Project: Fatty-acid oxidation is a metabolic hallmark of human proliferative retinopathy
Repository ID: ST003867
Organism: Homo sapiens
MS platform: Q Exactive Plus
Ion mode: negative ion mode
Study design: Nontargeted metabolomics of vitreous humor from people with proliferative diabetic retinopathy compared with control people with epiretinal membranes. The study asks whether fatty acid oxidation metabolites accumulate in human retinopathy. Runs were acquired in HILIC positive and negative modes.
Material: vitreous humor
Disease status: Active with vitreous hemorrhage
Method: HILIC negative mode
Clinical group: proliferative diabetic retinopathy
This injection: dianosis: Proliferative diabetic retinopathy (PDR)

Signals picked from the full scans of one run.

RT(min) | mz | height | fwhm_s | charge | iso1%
1.29 | 241.012 | 4.3e5 | 9 | - | -
1.29 | 155.002 | 3.9e5 | 3 | - | -
1.30 | 143.035 | 7.3e5 | 5 | 1 | 10
1.30 | 207.087 | 5.8e5 | 13 | - | -
1.30 | 178.051 | 1.3e5 | 3 | - | -
1.30 | 147.030 | 9.6e5 | 1 | - | -
1.30 | 128.055 | 4.7e5 | 10 | - | -
1.30 | 96.977 | 1.7e5 | 10 | - | -
1.30 | 72.993 | 1.4e5 | 10 | - | -
1.31 | 71.014 | 1.2e6 | 1 | - | -
1.31 | 142.999 | 6.6e5 | 4 | - | -
1.31 | 175.025 | 1.5e5 | 9 | - | -
1.31 | 131.024 | 1.4e5 | 1 | - | -
1.31 | 100.934 | 1.1e6 | 13 | - | -
1.31 | 163.007 | 3.4e5 | 5 | - | -
1.31 | 267.108 | 3.2e5 | 11 | - | -
1.31 | 157.014 | 2.6e5 | 10 | - | -
1.32 | 95.980 | 2.7e5 | 18 | - | -
1.32 | 85.029 | 1.7e6 | 8 | - | -
1.32 | 71.014 | 1.4e6 | 4 | - | -
1.32 | 78.967 | 1.9e5 | 9 | - | -
1.33 | 83.014 | 8.8e5 | 5 | - | -
1.33 | 73.029 | 3.9e5 | 25 | - | -
1.33 | 91.985 | 1.4e5 | 13 | - | -
1.33 | 109.996 | 7.6e5 | 12 | - | -
1.33 | 124.012 | 1.6e5 | 6 | - | -
1.34 | 283.052 | 3.2e5 | 11 | - | -
1.34 | 112.056 | 3.1e5 | 2 | - | -
1.34 | 101.934 | 1.4e5 | 15 | - | -
1.34 | 281.055 | 9.4e5 | 12 | - | -
1.34 | 198.966 | 2.4e5 | 20 | - | -
1.34 | 253.038 | 1.8e5 | 8 | - | -
1.35 | 129.031 | 7.7e5 | 2 | - | -
1.35 | 75.009 | 1.7e6 | 3 | - | -
1.35 | 207.051 | 4.8e5 | 12 | - | -
1.35 | 84.009 | 3.3e5 | 12 | - | -
1.35 | 212.061 | 3.2e5 | 35 | - | -
1.35 | 173.046 | 2.6e5 | 11 | - | -
1.35 | 112.048 | 2.5e5 | 6 | - | -
1.35 | 239.023 | 1.7e5 | 11 | - | -
1.35 | 161.046 | 1.4e6 | 12 | - | -
1.35 | 135.066 | 8.6e5 | 8 | - | -
1.36 | 253.093 | 5.0e5 | 15 | - | -
1.36 | 202.072 | 3.2e5 | 13 | - | -
1.36 | 140.047 | 1.4e5 | 3 | - | -
1.36 | 169.018 | 2.3e5 | 62 | - | -
1.37 | 119.017 | 7.8e5 | 16 | - | -
1.37 | 78.967 | 1.6e5 | 5 | - | -
1.37 | 100.934 | 1.2e6 | 2 | - | -
1.37 | 111.001 | 1.6e5 | 3 | - | -
1.38 | 221.067 | 4.0e5 | 12 | - | -
1.38 | 308.074 | 2.2e5 | 13 | - | -
1.38 | 193.072 | 9.1e5 | 14 | - | -
1.38 | 246.081 | 4.1e5 | 12 | 1 | 23
1.38 | 77.970 | 2.5e5 | 13 | - | -
1.38 | 96.977 | 1.9e5 | 5 | - | -
1.38 | 103.040 | 1.9e5 | 13 | - | -
1.39 | 145.051 | 1.7e5 | 11 | - | -
1.39 | 175.051 | 1.6e5 | 2 | - | -
1.39 | 101.934 | 1.6e5 | 4 | - | -
1.39 | 129.031 | 1.4e6 | 6 | - | -
1.39 | 110.993 | 4.5e5 | 2 | - | -
1.39 | 155.002 | 3.7e5 | 31 | - | -
1.39 | 174.041 | 2.8e5 | 11 | - | -
1.39 | 122.054 | 1.5e5 | 8 | - | -
1.39 | 155.046 | 1.5e5 | 8 | - | -
1.39 | 212.058 | 1.5e5 | 3 | - | -
1.39 | 71.014 | 1.2e6 | 2 | - | -
1.39 | 100.934 | 1.0e6 | 2 | - | -
1.39 | 166.080 | 4.3e5 | 14 | - | -
1.40 | 129.031 | 1.2e6 | 2 | - | -
1.40 | 113.049 | 4.4e5 | 12 | - | -
1.40 | 282.058 | 1.4e5 | 3 | - | -
1.40 | 115.040 | 3.4e5 | 22 | - | -
1.40 | 227.067 | 3.1e5 | 8 | - | -
1.40 | 305.099 | 2.4e5 | 11 | - | -
1.41 | 199.038 | 7.0e5 | 13 | - | -
1.41 | 195.088 | 6.4e5 | 15 | - | -
1.41 | 293.055 | 1.4e5 | 3 | - | -
1.42 | 110.993 | 3.9e5 | 3 | - | -
1.42 | 71.014 | 1.0e6 | 2 | - | -
1.42 | 119.017 | 6.5e5 | 15 | - | -
1.42 | 112.048 | 1.8e5 | 3 | - | -
1.42 | 163.068 | 1.4e5 | 3 | - | -
1.43 | 137.036 | 4.1e5 | 6 | - | -
1.43 | 163.055 | 1.4e5 | 5 | - | -
1.44 | 151.040 | 2.5e5 | 4 | - | -
1.44 | 205.072 | 2.0e5 | 10 | - | -
1.45 | 131.035 | 5.0e5 | 7 | - | -
1.45 | 100.934 | 8.4e5 | 4 | - | -
1.46 | 146.966 | 1.4e5 | 9 | - | -
1.46 | 333.086 | 1.4e5 | 5 | - | -
1.46 | 212.061 | 3.0e5 | 6 | - | -
1.46 | 201.035 | 2.6e5 | 14 | - | -
1.46 | 141.001 | 1.8e5 | 5 | - | -
1.46 | 225.087 | 1.5e5 | 8 | - | -
1.47 | 285.119 | 1.9e5 | 8 | - | -
1.47 | 71.014 | 1.0e6 | 4 | - | -
1.47 | 181.018 | 3.4e5 | 12 | - | -
1.47 | 165.065 | 2.3e5 | 16 | - | -
1.47 | 265.075 | 1.5e5 | 9 | - | -
1.47 | 163.068 | 1.4e5 | 2 | - | -
1.48 | 252.086 | 1.4e6 | 6 | - | -
1.48 | 143.035 | 3.6e5 | 2 | - | -
1.48 | 163.007 | 8.3e5 | 14 | - | -
1.48 | 256.059 | 4.7e5 | 21 | - | -
1.48 | 371.138 | 1.8e5 | 13 | - | -
1.49 | 164.065 | 1.4e6 | 17 | - | -
1.49 | 257.078 | 6.5e5 | 11 | 1 | 12
1.49 | 233.155 | 4.8e5 | 5 | - | -
1.49 | 339.112 | 3.6e5 | 12 | - | -
1.49 | 212.089 | 3.2e5 | 23 | - | -
1.49 | 225.025 | 1.8e5 | 13 | - | -
1.49 | 83.014 | 3.2e5 | 3 | - | -
1.49 | 90.986 | 1.1e6 | 1 | - | -
1.49 | 131.035 | 5.4e5 | 3 | - | -
1.50 | 241.039 | 3.1e5 | 16 | - | -
1.50 | 258.075 | 1.7e5 | 14 | - | -
1.51 | 224.032 | 2.1e5 | 14 | - | -
1.51 | 264.160 | 4.7e5 | 6 | 1 | 23
1.51 | 301.006 | 2.3e5 | 10 | - | -
1.52 | 113.024 | 1.7e6 | 3 | - | -
1.52 | 90.986 | 1.1e6 | 3 | - | -
1.52 | 209.067 | 9.6e5 | 19 | 1 | 11
1.52 | 222.098 | 9.2e5 | 20 | - | -
1.52 | 224.086 | 7.4e5 | 15 | - | -
1.52 | 86.000 | 3.1e5 | 24 | - | -
1.52 | 83.014 | 3.0e5 | 5 | - | -
1.52 | 245.064 | 2.6e5 | 13 | - | -
1.52 | 185.043 | 2.5e5 | 10 | - | -
1.52 | 187.038 | 1.6e5 | 7 | - | -
1.52 | 239.078 | 1.5e5 | 12 | - | -
1.52 | 224.027 | 1.5e5 | 9 | - | -
1.53 | 137.036 | 6.6e5 | 6 | - | -
1.53 | 111.020 | 6.4e5 | 4 | - | -
1.53 | 76.970 | 1.3e6 | 5 | - | -
1.53 | 131.035 | 7.0e5 | 2 | - | -
1.53 | 130.944 | 4.5e5 | 10 | - | -
1.53 | 332.074 | 1.8e5 | 13 | - | -
1.53 | 141.001 | 1.7e5 | 5 | - | -
1.53 | 258.056 | 1.7e5 | 16 | - | -
1.54 | 283.078 | 1.6e5 | 13 | - | -
1.54 | 233.078 | 1.6e5 | 17 | - | -
1.54 | 112.052 | 1.6e6 | 2 | - | -
1.55 | 121.051 | 1.3e6 | 3 | - | -
1.55 | 111.020 | 7.9e5 | 1 | - | -
1.55 | 353.128 | 3.1e5 | 13 | 1 | 12
1.57 | 163.007 | 4.0e5 | 2 | - | -
1.57 | 111.020 | 1.4e6 | 3 | - | -
1.57 | 143.035 | 1.1e6 | 4 | - | -
1.57 | 137.036 | 6.8e5 | 3 | 1 | 9
1.57 | 114.028 | 1.7e5 | 1 | - | -
1.58 | 123.012 | 1.5e6 | 15 | - | -
1.58 | 212.061 | 3.2e5 | 6 | - | -
1.58 | 136.040 | 2.1e5 | 4 | - | -
1.59 | 143.046 | 1.9e5 | 14 | - | -
1.59 | 143.035 | 1.3e6 | 1 | - | -
1.59 | 90.986 | 1.1e6 | 3 | - | -
1.59 | 328.061 | 2.4e5 | 13 | - | -
1.60 | 152.065 | 6.9e5 | 15 | - | -
1.60 | 269.078 | 2.4e5 | 13 | - | -
1.60 | 129.019 | 4.1e5 | 2 | - | -
1.60 | 83.014 | 2.8e5 | 3 | - | -
1.60 | 133.051 | 1.6e5 | 8 | - | -
1.60 | 137.036 | 7.3e5 | 4 | - | -
1.61 | 94.981 | 1.7e6 | 4 | - | -
1.61 | 211.082 | 2.1e5 | 17 | - | -
1.61 | 153.065 | 1.5e5 | 8 | - | -
1.62 | 76.970 | 1.2e6 | 3 | - | -
1.62 | 130.944 | 4.9e5 | 3 | - | -
1.62 | 305.055 | 2.9e5 | 14 | - | -
1.62 | 220.083 | 1.8e5 | 13 | - | -
1.62 | 129.019 | 3.5e5 | 3 | - | -
1.62 | 193.018 | 2.1e5 | 13 | - | -
1.62 | 141.001 | 1.5e5 | 3 | - | -
1.63 | 212.061 | 3.2e5 | 4 | - | -
1.63 | 143.035 | 1.6e6 | 2 | - | -
1.63 | 130.944 | 4.4e5 | 1 | - | -
1.64 | 100.934 | 7.6e5 | 7 | - | -
1.64 | 141.001 | 1.9e5 | 3 | - | -
1.64 | 83.014 | 2.4e5 | 2 | - | -
1.65 | 125.024 | 2.7e5 | 5 | - | -
1.65 | 200.057 | 1.9e5 | 9 | - | -
1.66 | 244.065 | 5.3e5 | 10 | - | -
1.66 | 186.056 | 2.7e5 | 14 | - | -
1.67 | 100.934 | 6.6e5 | 1 | - | -
1.67 | 303.083 | 1.8e5 | 8 | - | -
1.67 | 302.045 | 2.7e5 | 9 | - | -
1.67 | 279.039 | 1.1e6 | 9 | - | -
1.67 | 153.017 | 7.2e5 | 7 | - | -
1.67 | 148.991 | 3.9e5 | 10 | - | -
1.67 | 212.092 | 2.1e5 | 19 | - | -
1.67 | 110.025 | 1.4e5 | 9 | - | -
1.68 | 306.058 | 3.5e5 | 10 | - | -
1.68 | 281.036 | 3.3e5 | 10 | - | -
1.68 | 423.126 | 2.0e5 | 6 | - | -
1.68 | 83.014 | 2.8e5 | 2 | - | -
1.70 | 97.029 | 1.9e5 | 8 | - | -
1.71 | 238.039 | 2.7e5 | 11 | - | -
1.71 | 87.009 | 8.9e5 | 6 | - | -
